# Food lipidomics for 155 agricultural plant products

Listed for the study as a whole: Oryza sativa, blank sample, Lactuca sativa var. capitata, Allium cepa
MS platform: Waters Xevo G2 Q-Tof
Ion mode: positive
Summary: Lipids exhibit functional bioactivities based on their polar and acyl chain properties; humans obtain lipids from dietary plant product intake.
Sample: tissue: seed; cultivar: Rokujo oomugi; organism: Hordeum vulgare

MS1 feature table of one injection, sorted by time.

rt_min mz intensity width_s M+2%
2.72 213.150 8.3e2 4 -
2.72 828.547 6.5e2 1 -
2.72 253.181 6.5e2 4 -
2.72 127.110 5.8e2 2 -
2.73 469.342 1.5e3 2 -
2.73 171.102 1.2e3 5 -
2.73 808.573 1.3e3 3 -
2.73 283.262 1.2e3 2 -
2.73 632.493 1.0e3 2 -
2.73 260.152 9.9e2 3 -
2.73 201.111 9.6e2 2 -
2.73 239.128 8.8e2 3 -
2.74 309.278 1.4e3 2 -
2.74 215.129 7.0e2 4 -
2.74 185.118 1.1e3 11 -
2.74 682.538 1.0e3 2 -
2.74 139.048 9.2e2 2 -
2.74 223.135 7.6e2 5 -
2.75 188.958 1.8e3 13 -
2.75 271.274 1.4e3 5 -
2.75 205.087 1.2e3 10 -
2.75 195.101 7.4e2 9 -
2.75 271.158 6.5e2 5 -
2.75 195.142 6.2e2 4 -
2.75 245.136 1.1e3 2 -
2.75 139.075 9.8e2 9 -
2.75 394.215 8.6e2 3 -
2.75 650.507 8.3e2 1 -
2.75 193.145 8.0e2 6 -
2.75 243.155 7.5e2 4 -
2.75 155.070 6.3e2 5 -
2.76 179.109 8.4e2 2 -
2.76 666.527 7.9e2 5 -
2.76 387.141 7.6e2 4 -
2.76 815.556 7.3e2 4 -
2.76 829.578 7.2e2 3 -
2.76 285.168 6.7e2 1 -
2.76 262.165 6.4e2 4 -
2.76 427.356 1.5e3 4 -
2.76 229.143 1.4e3 8 -
2.76 157.086 1.1e3 2 -
2.76 199.099 9.3e2 9 -
2.76 115.075 8.3e2 7 -
2.76 283.150 6.9e2 5 -
2.76 682.498 6.3e2 1 -
2.76 304.175 6.0e2 10 -
2.76 852.547 5.8e2 2 -
2.77 190.958 2.0e3 14 -
2.77 338.338 1.5e3 5 -
2.77 211.169 1.2e3 4 -
2.77 445.374 1.2e3 3 -
2.77 443.373 1.1e3 2 -
2.77 201.113 9.8e2 4 -
2.77 267.156 9.3e2 3 -
2.77 209.121 8.5e2 3 -
2.77 137.097 8.1e2 7 -
2.77 199.165 7.9e2 2 -
2.77 269.171 7.3e2 4 -
2.77 409.306 6.3e2 3 -
2.77 319.198 6.0e2 2 -
2.77 444.372 1.6e3 4 -
2.77 226.181 1.2e3 5 -
2.77 611.470 8.1e2 6 -
2.77 239.123 7.4e2 4 -
2.77 274.166 6.3e2 4 -
2.77 123.118 5.9e2 4 -
2.78 173.133 2.0e3 2 -
2.78 244.192 1.6e3 4 -
2.78 209.154 1.3e3 4 -
2.78 270.241 1.3e3 4 -
2.78 271.227 1.2e3 3 -
2.78 171.152 1.2e3 6 -
2.78 191.143 1.2e3 3 -
2.78 269.249 1.0e3 6 -
2.78 193.157 8.9e2 3 -
2.78 163.149 8.7e2 3 -
2.79 408.307 1.9e3 3 -
2.79 427.347 1.3e3 4 -
2.79 271.191 8.7e2 5 -
2.79 127.076 7.8e2 8 -
2.79 427.367 7.6e2 6 -
2.79 225.149 7.5e2 11 -
2.79 101.060 7.2e2 5 -
2.79 424.275 5.7e2 3 -
2.80 682.526 1.3e3 5 -
2.80 121.125 1.2e3 6 -
2.80 227.200 1.1e3 6 -
2.80 288.172 8.4e2 3 -
2.80 163.135 7.7e2 6 -
2.81 251.184 1.0e3 4 -
2.81 271.278 7.1e2 4 -
2.81 151.098 5.7e2 2 -
2.82 267.151 8.5e2 3 -
2.82 992.668 8.5e2 5 -
2.82 255.122 5.9e2 7 -
2.82 338.342 1.6e3 4 -
2.82 997.608 1.4e3 4 -
2.82 241.142 7.4e2 3 -
2.82 998.629 7.3e2 2 -
2.84 157.083 1.3e3 4 -
